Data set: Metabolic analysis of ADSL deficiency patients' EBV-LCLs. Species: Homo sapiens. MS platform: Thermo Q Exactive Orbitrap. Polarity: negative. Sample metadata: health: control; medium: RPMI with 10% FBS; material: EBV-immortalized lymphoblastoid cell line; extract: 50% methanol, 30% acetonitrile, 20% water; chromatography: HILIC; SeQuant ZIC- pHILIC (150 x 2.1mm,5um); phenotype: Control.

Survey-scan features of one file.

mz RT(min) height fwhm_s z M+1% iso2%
140.986 2.83 6.1e4 20 - - -
146.082 2.85 1.0e5 22 - - -
368.032 2.85 5.8e4 20 - - -
144.030 2.87 8.7e4 21 - - -
185.013 2.87 6.7e4 20 - - -
189.034 2.87 6.5e4 22 - - -
254.080 2.87 5.9e4 17 - - -
298.047 2.87 5.5e4 11 - - -
80.917 2.89 2.7e5 8 - - -
346.050 2.89 6.0e4 22 - - -
103.999 2.93 6.0e5 9 - - -
219.102 2.93 5.6e4 25 - - -
207.830 2.93 5.1e4 33 - - -
142.917 2.95 1.6e5 56 - - -
73.030 2.97 5.5e5 11 - - -
110.976 2.97 1.3e5 21 - - -
218.095 2.97 6.7e4 22 - - -
218.067 2.97 5.3e4 20 - - -
170.997 3.00 6.9e5 56 - - -
125.900 3.00 2.2e5 10 - - -
262.067 3.00 9.3e4 23 - - -
88.040 3.02 2.5e5 37 - - -
294.904 3.02 2.1e5 63 - - -
144.067 3.02 1.4e5 37 - - -
166.018 3.04 6.0e5 23 - - -
190.072 3.04 3.6e5 24 - - -
90.971 3.04 1.6e5 235 - - -
148.007 3.04 5.8e4 18 - - -
134.973 3.06 5.4e4 30 - - -
162.960 3.08 5.2e5 68 - - -
215.129 3.10 5.5e4 20 - - -
125.900 3.12 2.0e5 15 - - -
312.915 3.12 1.0e5 61 - - -
173.045 3.14 5.7e5 25 - - -
76.970 3.14 2.8e5 49 - - -
334.897 3.14 2.1e5 61 - - -
82.954 3.14 1.9e5 20 - - -
348.014 3.14 1.4e5 11 - - -
329.086 3.16 3.1e5 11 - - -
266.090 3.16 2.4e5 13 - - -
142.051 3.16 1.8e5 59 - - -
346.016 3.16 1.2e5 11 - - -
308.116 3.16 7.4e4 15 - - -
216.088 3.16 6.2e4 21 - - -
243.081 3.18 1.7e5 23 - - -
400.868 3.18 1.4e5 58 - - -
167.071 3.18 5.5e4 11 - - -
228.932 3.21 5.2e5 63 - - -
196.028 3.21 2.0e5 21 - - -
219.167 3.21 1.2e5 25 - - -
254.882 3.21 1.1e5 54 - - -
154.037 3.21 7.2e4 40 - - -
395.133 3.21 5.5e4 14 - - -
251.148 3.21 5.3e4 54 - - -
232.925 3.23 2.6e5 53 - - -
219.207 3.23 7.5e4 14 - - -
355.016 3.23 5.6e4 9 - - -
84.951 3.25 8.9e4 14 - - -
268.925 3.25 7.9e4 58 - - -
73.029 3.27 5.1e5 23 - - -
78.919 3.27 2.2e5 24 - - -
140.919 3.27 1.7e5 61 1 13 -
174.955 3.27 1.4e5 53 - - -
161.065 3.27 1.4e5 23 - - -
290.030 3.27 7.4e4 61 - - -
277.145 3.27 6.9e4 6 - - -
174.049 3.27 5.4e4 6 - - -
173.957 3.29 2.1e5 56 - - -
140.035 3.29 6.8e4 19 - - -
268.740 3.29 6.7e4 42 - - -
91.029 3.31 5.2e5 25 - - -
186.046 3.31 4.6e5 20 1 9 26
221.012 3.31 4.2e5 16 - - -
129.019 3.31 2.6e5 49 - - -
252.884 3.31 1.3e5 44 - - -
219.142 3.31 6.5e4 5 - - -
167.054 3.31 6.0e4 14 - - -
192.911 3.31 5.6e4 20 - - -
307.112 3.33 4.1e5 26 - - -
76.970 3.33 3.0e5 13 - - -
312.011 3.33 1.2e5 50 - - -
94.030 3.33 1.2e5 94 - - -
272.883 3.33 1.0e5 40 - - -
272.922 3.33 6.9e4 47 - - -
154.947 3.35 2.9e5 54 - - -
89.034 3.35 2.4e5 8 - - -
71.014 3.35 9.9e4 45 - - -
377.983 3.35 7.5e4 21 - - -
228.127 3.35 6.8e4 8 - - -
166.040 3.35 6.4e4 29 - - -
351.103 3.35 5.5e4 15 - - -
88.956 3.35 5.5e4 8 - - -
89.027 3.37 4.1e5 16 - - -
78.919 3.37 2.3e5 23 - - -
178.072 3.37 1.1e5 9 - - -
99.082 3.37 5.9e4 34 - - -
125.900 3.39 2.2e5 9 - - -
195.906 3.39 1.1e5 54 - - -
163.040 3.39 9.8e4 24 - - -
103.059 3.39 5.8e4 25 - - -
108.046 3.39 5.8e4 20 - - -
250.037 3.41 1.1e5 91 - - -
156.943 3.41 6.9e4 8 - - -
204.913 3.41 6.5e4 44 - - -
103.040 3.44 2.8e5 62 - - -
156.963 3.44 1.1e5 9 - - -
244.906 3.44 5.8e4 52 - - -
89.033 3.46 2.5e5 9 - - -
126.905 3.46 1.6e5 61 - - -
89.048 3.46 9.8e4 11 - - -
247.082 3.46 5.9e4 9 - - -
89.038 3.46 5.7e4 13 - - -
310.878 3.46 5.2e4 18 - - -
96.977 3.48 2.8e5 173 - - -
89.016 3.48 2.7e5 9 - - -
118.051 3.48 6.3e4 15 - - -
252.169 3.50 5.3e4 8 - - -
89.035 3.52 9.9e4 5 - - -
89.047 3.52 9.0e4 10 - - -
89.001 3.52 8.4e4 6 - - -
89.013 3.52 7.5e4 5 - - -
89.043 3.52 5.6e4 15 - - -
89.033 3.54 2.6e5 9 - - -
125.900 3.54 1.9e5 16 - - -
219.186 3.54 1.2e5 30 - - -
283.078 3.54 7.8e4 28 - - -
244.171 3.54 5.9e4 8 - - -
231.087 3.54 5.0e4 19 - - -
76.970 3.56 2.6e5 8 - - -
101.981 3.56 6.8e4 13 - - -
129.039 3.58 5.2e5 19 - - -
89.027 3.58 3.3e5 9 - - -
235.954 3.60 3.2e5 26 - - -
313.931 3.60 1.1e5 20 - - -
75.009 3.62 3.4e5 102 - - -
126.905 3.62 1.5e5 188 - - -
249.049 3.62 1.0e5 8 - - -
120.067 3.62 7.3e4 39 - - -
211.057 3.62 5.7e4 10 - - -
148.062 3.65 2.2e5 13 - - -
444.200 3.65 1.0e5 29 - - -
338.037 3.65 8.7e4 13 - - -
204.064 3.65 7.5e4 10 - - -
97.041 3.65 6.3e4 26 - - -
102.056 3.67 6.4e5 53 - - -
110.000 3.67 1.6e5 54 - - -
97.030 3.67 6.6e4 24 - - -
125.900 3.69 2.1e5 29 - - -
203.834 3.69 1.3e5 140 - - -
147.045 3.69 1.1e5 18 - - -
408.142 3.69 6.9e4 8 - - -
322.989 3.71 2.0e5 11 - - -
324.987 3.71 1.7e5 13 - - -
111.020 3.73 4.9e5 18 - - -
152.002 3.73 7.1e4 6 - - -
213.113 3.73 5.2e4 8 - - -
159.077 3.73 5.1e4 11 - - -
259.073 3.75 6.6e5 29 1 10 -
80.012 3.75 4.0e5 43 - - -
135.066 3.75 2.9e5 15 - - -
481.162 3.75 2.4e5 10 1 24 -
299.066 3.75 1.6e5 18 - - -
365.038 3.75 1.5e5 14 - - -
343.056 3.75 9.5e4 15 - - -
303.063 3.75 7.4e4 10 - - -
238.090 3.75 6.5e4 14 - - -
405.031 3.75 6.0e4 15 - - -
448.180 3.77 5.5e4 6 - - -
322.069 3.79 2.1e5 20 - - -
497.172 3.79 7.2e4 13 - - -
432.080 3.79 6.3e4 13 - - -
267.160 3.79 5.8e4 21 - - -
139.076 3.81 6.7e4 9 - - -
93.019 3.83 9.7e4 9 - - -
219.167 3.83 8.0e4 13 - - -
239.095 3.83 6.5e4 15 - - -
330.172 3.83 5.5e4 13 - - -
239.087 3.85 4.5e5 29 - - -
129.032 3.85 3.7e5 9 - - -
128.026 3.85 1.6e5 14 - - -
169.123 3.85 7.4e4 18 - - -
191.031 3.85 6.8e4 11 - - -
539.141 3.85 5.7e4 11 - - -
128.043 3.88 1.6e5 26 - - -
299.092 3.88 1.5e5 26 - - -
79.956 3.88 7.1e4 9 - - -
300.120 3.88 5.8e4 23 - - -
165.991 3.90 6.9e4 8 - - -
195.139 3.90 6.7e4 6 - - -
94.993 3.90 5.1e4 13 - - -
130.039 3.92 6.7e5 29 - - -
128.039 3.92 6.6e5 30 - - -
128.049 3.92 3.8e5 18 - - -
301.042 3.92 2.1e5 26 - - -
286.056 3.92 7.7e4 9 - - -
366.167 3.92 6.9e4 9 - - -
127.015 3.92 5.3e4 15 - - -
123.902 3.94 7.1e5 38 - - -
257.078 3.94 5.5e5 23 1 13 -
212.018 3.94 2.2e5 31 - - -
